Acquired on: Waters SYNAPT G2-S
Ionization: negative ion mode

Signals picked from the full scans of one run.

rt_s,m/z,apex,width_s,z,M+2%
602,690.360,9.2e2,10,-,-
602,718.357,6.6e2,8,-,-
602,798.524,6.3e2,8,-,-
602,838.561,5.1e2,10,-,-
602,840.529,5.1e2,7,-,-
603,614.342,1.8e3,7,-,-
603,726.387,1.7e3,13,1,-
603,610.333,1.7e3,5,-,-
603,625.338,1.1e3,10,-,-
603,381.227,9.3e2,7,-,-
603,860.542,7.0e2,9,-,-
603,966.523,6.9e2,63,-,-
603,624.351,6.5e2,10,-,-
603,794.527,5.6e2,18,-,-
603,811.419,4.5e2,13,-,-
603,843.514,4.4e2,12,-,-
604,297.243,3.4e3,6,-,-
604,695.338,1.8e3,15,-,-
604,872.553,7.6e2,27,-,-
604,791.486,5.9e2,12,-,-
604,537.322,5.8e2,8,-,-
606,319.229,2.4e3,5,1,-
606,711.369,1.4e3,13,1,-
606,849.435,1.4e3,14,1,-
606,951.519,6.7e2,13,-,-
606,919.547,6.0e2,54,-,-
606,848.474,5.8e2,8,-,-
606,862.558,5.5e2,7,-,-
606,938.532,5.4e2,6,-,-
606,936.480,5.3e2,9,-,-
606,749.351,5.3e2,14,-,-
607,321.210,1.9e3,11,-,-
607,606.303,1.2e3,6,-,-
607,740.270,1.2e3,4,-,-
607,898.553,1.0e3,36,-,-
607,416.283,6.6e2,6,-,-
607,682.355,5.6e2,9,-,-
607,815.525,4.8e2,7,-,-
607,805.372,3.7e2,9,-,-
608,395.246,1.5e3,8,-,-
608,795.422,9.5e2,18,-,-
608,951.536,7.8e2,8,-,-
608,785.406,6.7e2,16,-,-
608,1052.510,5.1e2,6,-,-
608,833.441,4.6e2,18,-,-
608,838.421,4.3e2,7,-,-
609,964.507,7.1e2,35,-,-
609,935.481,7.0e2,15,-,-
609,851.475,5.5e2,16,-,-
609,740.367,4.9e2,13,-,-
609,903.512,4.2e2,9,-,-
609,908.476,4.1e2,15,-,-
611,511.302,3.0e3,10,1,-
611,967.534,1.6e3,22,-,-
611,532.297,1.5e3,4,-,-
611,610.264,1.3e3,4,-,-
611,786.528,1.3e3,4,-,-
611,741.380,1.2e3,15,-,-
611,774.502,9.9e2,35,-,-
611,898.577,9.2e2,12,-,-
611,435.250,8.7e2,7,-,-
611,525.280,6.6e2,8,-,-
611,935.540,5.3e2,6,-,-
611,798.528,4.7e2,4,-,-
612,608.317,3.2e3,8,1,-
612,794.413,1.8e3,15,-,-
612,557.320,1.6e3,4,-,-
612,834.526,1.6e3,15,-,-
612,761.492,1.5e3,17,-,-
612,409.235,1.5e3,21,-,-
612,224.069,1.3e3,4,-,-
612,676.382,8.8e2,21,1,-
612,919.478,7.8e2,47,-,-
612,636.351,7.5e2,11,-,-
612,704.373,7.0e2,19,-,-
612,112.986,6.2e2,20,-,-
612,772.507,5.9e2,4,-,-
612,795.507,5.3e2,13,-,-
612,915.520,5.0e2,17,-,-
613,814.532,1.6e3,15,-,-
613,508.302,1.2e3,11,-,-
613,763.365,5.1e2,6,-,-
613,692.376,4.8e2,21,-,-
613,810.406,4.4e2,4,-,-
613,536.299,4.4e2,5,-,-
614,949.521,1.8e3,60,-,-
614,634.332,1.2e3,8,-,-
614,523.321,1.1e3,9,-,-
614,439.271,9.8e2,8,-,-
614,743.482,6.0e2,17,-,-
614,381.229,4.7e2,7,-,-
614,838.432,4.6e2,8,-,-
614,241.072,4.5e2,20,-,-
615,650.364,1.4e3,11,-,-
615,877.501,1.4e3,12,-,-
615,848.541,1.3e3,19,-,-
615,487.261,1.2e3,9,-,-
615,791.394,6.9e2,12,-,-
615,624.348,6.8e2,9,-,-
615,873.506,6.6e2,31,-,-
615,776.399,6.1e2,12,-,-
615,596.321,4.5e2,15,-,-
615,663.370,3.5e2,7,-,-
617,870.542,2.1e3,44,-,-
617,721.354,8.1e2,18,-,-
617,840.529,5.7e2,15,-,-
617,216.854,5.7e2,5,-,-
617,859.532,5.5e2,5,-,-
618,522.318,3.2e3,11,-,-
618,648.350,2.0e3,8,-,-
618,566.310,1.9e3,6,-,-
618,307.221,1.6e3,12,-,-
618,896.471,1.4e3,28,-,-
618,814.540,9.7e2,7,-,-
618,898.474,8.4e2,39,-,-
618,471.277,8.3e2,7,-,-
618,900.558,7.1e2,41,-,-
618,904.482,6.7e2,14,1,-
619,594.336,2.7e3,4,-,-
619,749.385,2.7e3,16,1,-
619,622.334,1.2e3,10,-,-
619,901.504,1.2e3,39,-,-
619,850.430,8.3e2,47,-,-
619,968.538,7.3e2,33,-,-
619,921.487,7.1e2,33,-,-
619,258.085,7.1e2,27,-,-
619,864.536,6.7e2,11,-,-
619,353.214,5.3e2,7,-,-
619,831.574,5.0e2,10,-,-
619,914.459,4.9e2,11,-,-
619,694.356,4.4e2,7,-,-
619,760.401,4.3e2,11,-,-
619,902.461,4.2e2,6,-,-
619,782.529,4.2e2,28,-,-
620,880.599,3.3e3,12,1,-
620,618.209,1.8e3,4,-,-
620,947.507,1.4e3,33,-,-
620,295.227,1.2e3,16,-,-
620,715.507,1.1e3,11,-,-
620,872.475,9.6e2,12,-,-
620,951.523,8.5e2,6,-,-
620,868.566,8.4e2,6,-,-
620,794.500,8.1e2,35,-,-
620,911.508,7.9e2,10,-,-
620,581.307,7.7e2,8,-,-
620,935.471,7.0e2,16,-,-
620,929.500,7.0e2,58,-,-
620,981.513,6.8e2,42,1,-
620,755.392,6.3e2,9,-,-
620,737.386,6.2e2,33,-,-
620,907.477,5.5e2,19,-,-
620,916.479,5.5e2,10,-,-
620,922.539,5.1e2,13,-,-
620,1025.482,5.1e2,19,-,-
620,775.507,5.1e2,9,-,-
620,857.508,4.8e2,11,-,-
620,431.235,4.8e2,10,-,-
620,830.443,3.5e2,9,-,-
621,999.637,3.5e3,4,-,-
621,760.488,2.8e3,32,-,-
621,750.540,2.8e3,55,1,16
621,613.333,2.3e3,20,-,-
621,877.491,1.9e3,10,-,-
621,931.513,1.7e3,64,-,-
621,716.373,1.6e3,11,1,-
621,819.565,1.5e3,19,-,-
621,623.347,1.4e3,40,-,-
621,628.345,1.4e3,5,-,-
621,933.529,1.2e3,25,1,-
621,840.439,9.2e2,5,-,-
621,662.364,8.1e2,18,-,-
621,819.427,7.7e2,16,-,-
621,945.491,7.6e2,32,-,-
621,842.498,7.5e2,19,-,-
621,961.487,6.8e2,10,-,-
621,435.250,6.4e2,4,-,-
621,845.566,6.1e2,18,-,-
621,501.280,5.9e2,78,-,-
621,576.293,5.6e2,11,-,-
621,781.555,3.6e2,19,-,-
622,816.553,3.6e3,63,1,-
622,847.421,2.1e3,12,1,-
622,872.460,1.2e3,16,-,-
622,924.491,8.9e2,12,-,-
622,872.491,8.3e2,34,-,-
622,616.325,6.8e2,7,-,-
622,798.521,6.4e2,20,-,-
622,742.384,6.0e2,56,-,-
622,863.484,4.6e2,17,-,-
622,279.163,4.5e2,10,-,-
622,630.342,4.4e2,11,-,-
623,606.338,2.0e3,6,1,-
623,528.307,1.9e3,4,-,-
623,634.333,1.9e3,5,-,-
623,680.375,1.1e3,8,-,-
623,706.261,1.1e3,6,-,-
623,775.529,9.3e2,15,-,-
623,820.578,8.4e2,57,-,-
623,743.486,6.6e2,7,-,-
623,920.479,6.4e2,33,-,-
623,718.390,5.7e2,14,-,-
623,817.576,4.7e2,4,-,-
623,676.346,4.7e2,14,-,-
624,556.316,1.6e3,4,-,-
624,840.573,1.4e3,14,-,-
624,951.534,6.2e2,4,-,-
624,892.528,6.1e2,6,-,-
624,792.485,5.2e2,13,-,-
624,758.382,3.9e2,10,-,-
625,815.532,8.1e2,22,-,-
625,720.371,6.8e2,22,-,-
625,933.586,5.6e2,35,-,-
625,845.527,5.6e2,9,-,-
625,752.514,5.0e2,8,-,-
625,828.500,3.6e2,4,-,-
626,794.527,8.4e2,25,-,-
626,894.476,8.3e2,20,-,-
626,935.540,4.8e2,15,-,-
626,722.383,4.5e2,20,-,-
626,903.509,4.2e2,9,-,-
626,774.382,3.7e2,10,-,-
628,876.492,2.7e3,43,-,-
628,674.365,9.7e2,14,1,-
628,490.279,8.4e2,20,-,-
628,479.256,7.8e2,14,-,-
628,942.472,6.1e2,38,1,-
628,814.509,5.8e2,8,-,-
628,846.513,3.8e2,8,-,-
629,620.354,1.1e3,13,-,-
629,955.590,9.0e2,12,-,-
629,744.405,4.9e2,30,-,-
629,917.529,4.3e2,9,-,-
629,588.329,3.7e2,8,-,-
630,636.223,2.7e3,5,1,-
630,534.261,2.4e3,9,1,-
630,932.583,1.2e3,32,-,-
630,554.309,8.8e2,4,-,-
630,950.507,7.4e2,7,1,-
630,1076.789,7.3e2,17,-,-
630,830.490,7.3e2,19,-,-
630,458.256,6.0e2,8,-,-
630,596.319,4.6e2,11,-,-
630,808.542,3.7e2,18,-,-
630,853.479,3.5e2,8,-,-
631,634.369,1.5e3,5,-,-
631,387.216,9.8e2,11,-,-
631,694.390,8.2e2,11,-,-
631,878.506,7.4e2,25,-,-
631,734.383,5.7e2,12,-,-
631,638.364,5.4e2,8,-,-
631,638.332,4.7e2,7,-,-
631,835.529,4.6e2,13,-,-
632,664.344,3.3e3,11,1,15
632,437.266,3.1e3,13,1,-
632,850.468,1.8e3,38,-,-
632,618.339,1.4e3,7,-,-
632,873.476,1.2e3,19,-,-
632,853.573,1.1e3,42,-,-
632,858.512,8.7e2,17,1,-
632,649.361,6.6e2,10,-,-
632,800.495,6.5e2,7,-,-
632,842.581,4.7e2,11,-,-
632,948.521,4.6e2,6,-,-
632,914.460,4.4e2,11,-,-
632,679.364,4.4e2,8,-,-
633,564.328,2.8e3,5,1,-
633,365.268,1.5e3,4,-,-
633,646.333,1.4e3,7,-,-
633,955.600,1.2e3,68,-,-
633,738.383,6.3e2,5,-,-
633,840.531,5.5e2,29,-,-
633,994.470,5.2e2,21,-,-
633,900.429,4.6e2,9,-,-
634,462.298,1.2e3,4,-,-
634,688.380,1.1e3,11,1,-
634,739.401,8.9e2,13,1,-
634,847.546,3.6e2,10,-,-
635,678.359,1.5e3,10,-,-
635,590.309,1.3e3,6,-,-
635,831.585,1.0e3,51,-,-
635,464.312,9.8e2,7,-,-
635,751.507,6.8e2,39,-,-
635,806.527,6.6e2,53,-,-
635,560.296,6.6e2,15,-,-
635,777.530,6.5e2,13,-,-
635,751.399,5.1e2,8,-,-
635,732.278,4.4e2,8,-,-
635,910.578,3.5e2,13,-,-
636,592.360,2.6e3,5,-,-
636,299.258,2.3e3,7,-,-
636,297.243,1.8e3,6,-,-
636,633.355,1.2e3,11,-,-
636,814.531,1.1e3,16,-,-
636,774.545,1.1e3,9,-,-
636,800.503,8.7e2,22,1,-
636,645.333,8.1e2,11,-,-
636,858.544,6.7e2,18,-,-
636,898.497,6.0e2,18,-,-
636,883.527,5.2e2,20,-,-
636,905.475,5.0e2,11,-,-
636,644.360,5.0e2,9,-,-
636,894.488,4.8e2,6,-,-
636,1077.789,4.2e2,19,-,-
636,311.168,3.9e2,8,-,-
636,381.229,3.8e2,8,-,-
637,550.313,2.3e3,5,-,-
637,660.349,1.8e3,8,-,-
637,279.163,5.8e2,35,-,-
637,719.537,5.7e2,68,-,-
637,915.509,4.7e2,16,-,-
637,656.354,4.5e2,7,-,-
637,769.409,4.1e2,8,-,-
639,830.579,3.5e3,83,-,-
639,903.485,1.2e3,34,-,-
639,860.416,9.8e2,37,-,-
639,746.555,9.2e2,30,-,-
639,851.469,9.1e2,46,-,-
639,679.409,4.3e2,14,-,-
639,794.488,4.1e2,17,-,-
639,886.503,3.9e2,10,-,-
640,562.313,3.0e3,6,-,-
640,893.469,2.3e3,20,1,-
640,552.365,2.0e3,4,-,-
640,578.345,1.8e3,5,-,-
640,811.508,1.4e3,29,-,-
640,662.236,1.0e3,4,-,-
640,604.323,9.5e2,5,-,-
640,910.429,7.2e2,33,-,-
640,669.361,7.1e2,15,-,-
640,868.506,7.0e2,6,-,-
640,702.394,6.7e2,19,-,-
640,917.477,4.5e2,23,-,-
641,487.242,3.5e3,8,1,-
641,492.344,1.4e3,4,-,-
641,872.472,1.2e3,13,-,-
641,134.895,1.1e3,47,-,-
641,889.441,1.0e3,8,-,-
641,322.227,6.4e2,20,-,-
641,919.463,5.6e2,11,-,-
641,670.365,5.4e2,15,-,-
641,832.510,5.3e2,43,-,-
641,951.532,4.9e2,20,-,-
641,944.478,4.5e2,12,-,-
641,718.390,4.3e2,7,-,-
641,917.533,4.2e2,10,-,-
641,854.517,3.7e2,7,-,-
642,409.307,1.8e3,3,-,-
642,650.365,1.3e3,7,1,-
642,871.495,5.2e2,10,-,-
642,884.528,5.1e2,15,-,-
642,672.351,5.0e2,12,-,-
642,901.554,5.0e2,16,-,-
642,878.511,4.9e2,19,-,-
642,833.447,4.7e2,11,-,-
642,652.381,4.4e2,12,-,-
642,804.506,3.4e2,8,-,-
643,817.446,2.7e3,50,-,-
643,889.461,2.0e3,5,-,-
643,864.532,8.3e2,21,-,-
643,763.401,8.1e2,21,-,-
643,902.496,7.8e2,10,-,-
643,814.538,6.9e2,7,-,-
643,924.486,6.0e2,13,-,-
643,756.550,6.0e2,66,-,-
643,1052.511,4.9e2,24,-,-
643,714.397,4.7e2,9,-,-
643,892.532,4.5e2,7,-,-
644,839.427,1.1e3,43,-,-
644,720.406,7.9e2,5,-,-
644,813.437,6.7e2,26,-,-
644,835.525,5.0e2,8,-,-
644,762.413,4.8e2,14,-,-
644,672.386,4.5e2,7,-,-
645,810.505,2.2e3,39,-,-
645,471.265,1.9e3,10,1,-
645,612.348,1.4e3,4,-,-
645,750.504,1.4e3,48,-,-
645,658.370,1.2e3,5,-,-
645,580.323,9.8e2,10,-,-
645,718.353,8.7e2,20,-,-
645,889.501,5.4e2,11,-,-
645,899.487,4.5e2,5,-,-
645,848.454,3.8e2,7,-,-
645,754.536,3.6e2,10,-,-
646,778.556,2.8e3,63,1,-
646,297.243,1.9e3,4,-,-
646,916.471,1.0e3,16,-,-
646,844.494,8.1e2,44,-,-
646,1025.484,6.5e2,32,-,-
646,860.489,6.4e2,50,-,-
646,910.434,5.9e2,13,-,-
646,851.434,5.3e2,15,-,-
646,724.400,5.2e2,7,-,-
646,966.523,5.1e2,29,-,-
646,852.493,5.0e2,26,-,-
646,843.562,4.9e2,13,-,-
646,586.312,4.5e2,9,-,-
646,752.516,3.6e2,16,-,-
646,915.522,3.6e2,11,-,-
647,920.561,3.2e3,45,-,-
